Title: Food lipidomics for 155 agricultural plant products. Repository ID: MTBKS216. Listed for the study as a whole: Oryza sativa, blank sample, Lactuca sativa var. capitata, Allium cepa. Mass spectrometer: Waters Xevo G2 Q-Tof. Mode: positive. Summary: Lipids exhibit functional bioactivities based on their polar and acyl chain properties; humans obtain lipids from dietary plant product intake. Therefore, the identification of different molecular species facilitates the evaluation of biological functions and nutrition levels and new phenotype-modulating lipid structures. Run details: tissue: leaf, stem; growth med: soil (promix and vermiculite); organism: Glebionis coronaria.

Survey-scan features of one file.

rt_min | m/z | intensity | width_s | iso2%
7.30 | 551.429 | 3.8e2 | 4 | -
7.30 | 748.637 | 3.7e2 | 2 | -
7.30 | 1450.972 | 3.5e2 | 4 | -
7.30 | 892.544 | 2.9e2 | 4 | -
7.31 | 893.542 | 1.1e3 | 20 | -
7.31 | 981.276 | 7.9e2 | 5 | 87
7.31 | 190.961 | 7.0e2 | 4 | -
7.31 | 1039.876 | 6.7e2 | 3 | -
7.31 | 868.707 | 5.6e2 | 1 | -
7.31 | 914.799 | 5.0e2 | 3 | -
7.31 | 1447.963 | 4.1e2 | 3 | -
7.31 | 1004.855 | 4.1e2 | 3 | -
7.31 | 111.093 | 3.8e2 | 2 | -
7.31 | 561.556 | 3.5e2 | 2 | -
7.31 | 928.790 | 3.5e2 | 2 | -
7.31 | 877.778 | 3.2e2 | 3 | -
7.31 | 870.710 | 3.0e2 | 3 | -
7.31 | 1038.888 | 1.4e3 | 2 | -
7.31 | 889.542 | 9.1e2 | 3 | -
7.31 | 780.556 | 7.0e2 | 3 | -
7.31 | 188.957 | 6.8e2 | 6 | -
7.31 | 893.735 | 4.8e2 | 3 | -
7.31 | 676.650 | 4.1e2 | 4 | -
7.31 | 684.635 | 3.3e2 | 2 | -
7.32 | 1003.830 | 5.5e2 | 3 | -
7.32 | 777.355 | 3.1e2 | 2 | -
7.32 | 748.622 | 4.0e2 | 6 | -
7.32 | 691.495 | 3.6e2 | 2 | -
7.32 | 892.523 | 3.1e2 | 3 | -
7.32 | 621.610 | 2.9e2 | 2 | -
7.33 | 601.580 | 6.5e2 | 2 | -
7.33 | 759.557 | 6.3e2 | 3 | -
7.33 | 183.145 | 4.9e2 | 4 | -
7.33 | 890.521 | 4.2e2 | 2 | -
7.33 | 872.705 | 3.6e2 | 3 | -
7.33 | 714.519 | 8.0e2 | 3 | -
7.33 | 534.414 | 7.9e2 | 3 | -
7.33 | 190.957 | 5.9e2 | 8 | -
7.33 | 891.063 | 3.8e2 | 11 | -
7.33 | 893.523 | 3.6e2 | 3 | -
7.33 | 903.777 | 3.5e2 | 2 | -
7.33 | 637.640 | 3.3e2 | 4 | -
7.33 | 876.778 | 6.8e2 | 3 | -
7.33 | 695.463 | 4.5e2 | 4 | -
7.33 | 678.674 | 4.4e2 | 6 | -
7.33 | 908.777 | 3.9e2 | 4 | -
7.33 | 1451.001 | 3.5e2 | 2 | -
7.33 | 677.641 | 3.5e2 | 4 | -
7.34 | 429.372 | 8.0e2 | 8 | -
7.34 | 873.555 | 6.3e2 | 7 | -
7.34 | 1012.848 | 5.7e2 | 5 | -
7.34 | 651.402 | 4.1e2 | 3 | -
7.34 | 1081.931 | 3.3e2 | 4 | -
7.34 | 167.035 | 3.1e2 | 3 | -
7.34 | 782.563 | 8.6e2 | 7 | -
7.34 | 129.100 | 7.1e2 | 1 | -
7.34 | 705.666 | 5.2e2 | 4 | -
7.34 | 636.630 | 4.7e2 | 2 | -
7.34 | 677.677 | 3.9e2 | 4 | -
7.34 | 902.044 | 3.6e2 | 3 | -
7.34 | 125.104 | 3.4e2 | 2 | -
7.34 | 1081.912 | 2.9e2 | 2 | -
7.35 | 1468.056 | 7.6e2 | 6 | -
7.35 | 149.026 | 6.0e2 | 3 | -
7.35 | 1040.898 | 4.1e2 | 11 | -
7.35 | 1079.928 | 3.9e2 | 3 | -
7.35 | 521.524 | 3.1e2 | 2 | -
7.35 | 895.554 | 3.0e2 | 2 | -
7.35 | 1341.921 | 2.9e2 | 2 | -
7.36 | 1012.825 | 7.8e2 | 2 | -
7.36 | 170.136 | 3.4e2 | 2 | -
7.37 | 909.527 | 3.0e2 | 10 | -
7.38 | 1039.894 | 1.0e3 | 6 | -
7.38 | 683.601 | 5.5e2 | 4 | -
7.38 | 1443.023 | 3.5e2 | 4 | -
7.38 | 778.537 | 3.0e2 | 10 | -
7.38 | 885.562 | 3.0e2 | 11 | -
7.38 | 1462.990 | 5.1e2 | 20 | -
7.38 | 1452.016 | 3.7e2 | 5 | -
7.38 | 903.793 | 3.0e2 | 5 | -
7.39 | 614.586 | 1.4e3 | 4 | -
7.39 | 712.508 | 6.5e2 | 6 | -
7.39 | 169.136 | 5.0e2 | 6 | -
7.42 | 914.777 | 1.4e3 | 4 | -
7.42 | 920.769 | 1.0e3 | 5 | -
7.42 | 962.784 | 8.6e2 | 4 | -
7.42 | 893.566 | 7.5e2 | 4 | -
7.42 | 1469.034 | 6.7e2 | 16 | -
7.42 | 898.709 | 6.7e2 | 5 | -
7.42 | 555.444 | 3.4e2 | 6 | -
7.44 | 279.153 | 3.8e2 | 8 | -
7.44 | 1024.845 | 3.8e2 | 6 | -
7.44 | 1010.832 | 3.4e2 | 5 | -
7.45 | 595.489 | 8.2e2 | 9 | -
7.45 | 897.691 | 8.1e2 | 8 | -
7.45 | 645.340 | 6.8e2 | 7 | -
7.45 | 1025.850 | 4.9e2 | 6 | -
7.45 | 1449.973 | 4.7e2 | 5 | -
7.45 | 1339.945 | 4.6e2 | 6 | -
7.45 | 875.822 | 4.1e2 | 6 | -
7.45 | 834.783 | 3.8e2 | 7 | -
7.45 | 713.481 | 3.4e2 | 10 | -
7.45 | 1447.991 | 2.9e2 | 11 | -
7.47 | 409.384 | 1.3e3 | 8 | -
7.47 | 712.487 | 1.0e3 | 16 | -
7.47 | 893.552 | 1.0e3 | 5 | -
7.47 | 203.179 | 7.9e2 | 6 | -
7.47 | 413.314 | 7.7e2 | 7 | -
7.47 | 643.348 | 6.6e2 | 8 | -
7.47 | 782.586 | 6.2e2 | 6 | -
7.47 | 457.380 | 4.7e2 | 6 | -
7.47 | 171.150 | 3.8e2 | 12 | -
7.47 | 874.563 | 3.0e2 | 6 | -
7.47 | 576.505 | 3.0e2 | 6 | -
7.49 | 409.379 | 1.3e3 | 9 | -
7.49 | 759.585 | 1.0e3 | 8 | -
7.49 | 854.722 | 9.5e2 | 6 | -
7.49 | 1465.994 | 6.4e2 | 19 | -
7.49 | 907.519 | 4.7e2 | 12 | -
7.49 | 782.552 | 4.7e2 | 4 | -
7.49 | 745.595 | 4.3e2 | 5 | -
7.49 | 870.688 | 4.0e2 | 6 | -
7.49 | 597.429 | 3.9e2 | 7 | -
7.50 | 780.552 | 7.5e2 | 6 | -
7.50 | 149.023 | 6.7e2 | 14 | -
7.50 | 928.794 | 4.7e2 | 5 | -
7.50 | 799.730 | 4.0e2 | 5 | -
7.50 | 697.462 | 3.8e2 | 6 | -
7.51 | 704.651 | 5.2e2 | 6 | -
7.51 | 883.760 | 4.8e2 | 4 | -
7.51 | 1010.863 | 4.4e2 | 5 | -
7.51 | 580.425 | 4.3e2 | 4 | -
7.51 | 279.160 | 4.2e2 | 4 | -
7.51 | 644.350 | 4.0e2 | 5 | -
7.51 | 443.368 | 4.0e2 | 10 | -
7.51 | 705.687 | 3.8e2 | 10 | -
7.51 | 835.787 | 3.5e2 | 8 | -
7.51 | 599.490 | 3.4e2 | 8 | -
7.51 | 620.643 | 3.3e2 | 4 | -
7.52 | 880.722 | 1.2e3 | 2 | -
7.52 | 603.572 | 1.1e3 | 5 | -
7.52 | 942.796 | 1.1e3 | 6 | -
7.52 | 921.761 | 5.9e2 | 3 | -
7.52 | 1472.045 | 5.1e2 | 3 | -
7.52 | 678.669 | 3.2e2 | 6 | -
7.53 | 942.814 | 1.3e3 | 2 | -
7.53 | 786.601 | 6.2e2 | 9 | -
7.53 | 881.753 | 5.4e2 | 6 | -
7.53 | 918.778 | 3.6e2 | 4 | -
7.53 | 410.376 | 3.6e2 | 9 | -
7.53 | 884.743 | 3.5e2 | 5 | -
7.53 | 747.612 | 3.3e2 | 4 | -
7.53 | 915.555 | 3.1e2 | 4 | -
7.53 | 595.435 | 3.0e2 | 5 | -
7.54 | 170.132 | 8.4e2 | 4 | -
7.54 | 561.507 | 4.6e2 | 11 | -
7.54 | 908.537 | 4.0e2 | 12 | -
7.55 | 579.417 | 9.9e2 | 8 | -
7.55 | 543.494 | 9.9e2 | 5 | -
7.55 | 539.551 | 8.8e2 | 3 | -
7.55 | 347.267 | 4.3e2 | 4 | -
7.55 | 1038.867 | 4.3e2 | 5 | -
7.55 | 625.425 | 4.0e2 | 3 | -
7.55 | 778.550 | 3.9e2 | 12 | -
7.56 | 716.510 | 8.8e2 | 3 | -
7.56 | 834.766 | 7.4e2 | 3 | -
7.56 | 832.737 | 7.3e2 | 6 | -
7.56 | 1108.897 | 7.3e2 | 6 | -
7.56 | 697.487 | 6.6e2 | 5 | -
7.56 | 808.740 | 5.7e2 | 5 | -
7.56 | 891.067 | 5.7e2 | 9 | -
7.56 | 756.541 | 5.5e2 | 3 | -
7.56 | 873.621 | 4.0e2 | 3 | -
7.56 | 778.527 | 3.4e2 | 10 | -
7.57 | 647.633 | 1.4e3 | 13 | -
7.57 | 538.558 | 1.0e3 | 5 | -
7.57 | 563.580 | 9.2e2 | 5 | -
7.57 | 552.432 | 8.5e2 | 11 | -
7.57 | 413.326 | 6.8e2 | 9 | -
7.57 | 780.542 | 6.6e2 | 12 | -
7.57 | 844.712 | 6.0e2 | 4 | -
7.57 | 597.442 | 5.7e2 | 9 | -
7.57 | 872.657 | 4.4e2 | 8 | -
7.57 | 564.563 | 4.3e2 | 4 | -
7.57 | 722.699 | 4.1e2 | 9 | -
7.57 | 429.375 | 3.6e2 | 8 | -
7.57 | 392.336 | 3.2e2 | 10 | -
7.58 | 870.719 | 1.3e3 | 3 | -
7.58 | 391.281 | 1.3e3 | 6 | -
7.58 | 654.626 | 1.0e3 | 9 | -
7.58 | 563.567 | 9.2e2 | 7 | -
7.58 | 521.523 | 8.1e2 | 6 | -
7.58 | 893.541 | 7.4e2 | 14 | -
7.58 | 279.209 | 6.0e2 | 5 | -
7.58 | 625.439 | 5.5e2 | 7 | -
7.58 | 1060.898 | 4.7e2 | 3 | -
7.58 | 1134.924 | 4.6e2 | 5 | -
7.58 | 580.602 | 4.2e2 | 5 | -
7.58 | 399.300 | 4.2e2 | 8 | -
7.58 | 783.665 | 3.3e2 | 4 | -
